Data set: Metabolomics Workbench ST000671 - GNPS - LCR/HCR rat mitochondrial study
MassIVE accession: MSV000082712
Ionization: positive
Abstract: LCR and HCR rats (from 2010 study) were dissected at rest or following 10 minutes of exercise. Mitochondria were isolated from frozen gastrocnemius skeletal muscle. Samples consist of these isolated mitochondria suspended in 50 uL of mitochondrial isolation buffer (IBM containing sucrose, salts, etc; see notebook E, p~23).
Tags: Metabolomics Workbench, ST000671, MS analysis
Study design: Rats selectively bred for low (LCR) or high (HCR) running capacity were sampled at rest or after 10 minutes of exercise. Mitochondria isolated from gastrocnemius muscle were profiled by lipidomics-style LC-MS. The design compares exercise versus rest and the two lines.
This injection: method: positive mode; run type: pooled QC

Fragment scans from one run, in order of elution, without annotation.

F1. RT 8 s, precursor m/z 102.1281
58.0622 46
60.0437 999
60.0804 738

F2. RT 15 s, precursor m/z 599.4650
73.0267 305
87.0395 125
89.0571 718
102.0635 152
117.0862 146
124.0743 246
133.0796 999
146.0868 233
155.0917 146
177.1036 942
199.1140 206
221.1269 396
243.1399 149
265.1531 350
353.2036 142
503.2747 134
503.2963 125
547.3107 200
591.3136 281
597.7708 143
597.8546 209
597.9334 272

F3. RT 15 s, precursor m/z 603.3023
73.0317 279
87.0455 147
89.0610 643
102.0687 198
124.0801 170
133.0855 999
146.0926 236
175.0968 135
177.1117 696
190.1200 138
199.1254 175
221.1380 488
243.1516 131
265.1644 191
309.1930 154
353.2183 155
415.2538 168
600.2175 143
601.6304 308
601.7133 187
601.7988 209
603.2996 286

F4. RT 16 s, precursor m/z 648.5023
73.0307 243
87.0448 177
89.0612 658
102.0684 157
124.0805 261
133.0858 999
146.0933 178
155.0981 137
177.1116 882
199.1249 158
221.1377 378
243.1516 137
265.1657 196
309.1900 115
353.2144 118
459.2777 154
564.3636 101
645.2284 187
646.6764 120
646.7704 452
646.8619 196
648.4988 230

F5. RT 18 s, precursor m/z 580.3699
73.0272 302
87.0390 134
89.0568 596
102.0639 145
124.0752 234
133.0804 999
146.0866 231
155.0914 170
177.1035 922
199.1173 222
221.1266 365
243.1396 211
265.1529 281
309.1803 178
353.1985 234
547.3127 182
563.2831 155
575.5252 135
577.0700 135
578.5269 142
578.6181 185
578.8301 129

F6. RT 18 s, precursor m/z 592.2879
73.0301 267
87.0458 192
89.0613 723
102.0692 154
124.0809 207
133.0863 999
146.0941 182
155.0989 140
168.1074 117
177.1112 771
190.1199 106
199.1245 170
221.1393 400
265.1662 197
309.1922 119
353.2151 141
415.2552 109
547.3275 117
575.2927 270
590.4686 104
590.5574 152
590.6384 178

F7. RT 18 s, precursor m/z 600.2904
73.0302 356
87.0448 183
89.0614 840
102.0681 204
124.0806 259
133.0862 999
146.0947 229
155.0980 177
177.1133 881
199.1244 239
221.1389 490
243.1527 216
265.1649 262
309.1909 246
503.3039 174
547.3371 282
591.3655 209
598.5057 231
598.5598 299
598.6549 189
598.6849 168
600.2927 352

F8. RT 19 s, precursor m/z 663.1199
73.0300 197
87.0455 240
89.0608 748
102.0677 220
113.0642 179
124.0804 197
133.0861 999
146.0927 142
155.0964 190
175.0968 202
177.1130 844
199.1271 186
221.1410 435
238.1661 171
243.1485 345
353.2202 234
397.2345 166
652.4167 336
661.1141 142
661.2142 699
661.3115 214
663.1262 458

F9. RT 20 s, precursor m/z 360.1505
55.0180 33
57.0327 27
69.0325 135
85.0256 430
97.0245 156
99.0398 46
101.0191 28
109.0233 41
115.0335 54
127.0334 927
145.0431 999
163.0528 674
180.0788 132
198.0888 103
247.0700 16
259.0705 157
271.0716 26
277.0797 39
289.0801 208
307.0891 117
325.0996 536
343.1102 151

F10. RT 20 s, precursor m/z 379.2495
73.0302 63
80.0543 32
87.0464 33
89.0603 347
124.0799 48
133.0856 447
155.0984 60
177.1130 271
199.1239 88
221.1368 148
239.1470 31
243.1527 49
265.1642 83
309.1904 54
318.1962 31
340.2072 28
353.2180 72
362.2224 999
362.7253 59
370.7358 942
371.2349 121
379.2494 626

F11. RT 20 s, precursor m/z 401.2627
73.0301 62
87.0463 34
89.0612 274
102.0683 36
124.0804 47
133.0856 359
155.0975 58
177.1125 194
199.1245 77
221.1394 142
243.1523 58
265.1669 67
287.1776 39
309.1885 35
340.2123 49
353.2160 52
362.2223 45
384.2362 817
384.7479 45
392.7498 999
393.2485 49
401.2621 850

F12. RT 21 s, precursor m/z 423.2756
89.0617 94
124.0805 15
133.0862 121
155.0992 20
177.1126 77
185.0407 39
199.1233 30
203.0527 115
221.1358 42
243.1523 17
265.1643 20
353.2234 18
365.1049 999
384.2350 14
406.2501 218
406.7523 14
414.7621 333
415.2622 15
423.2764 165
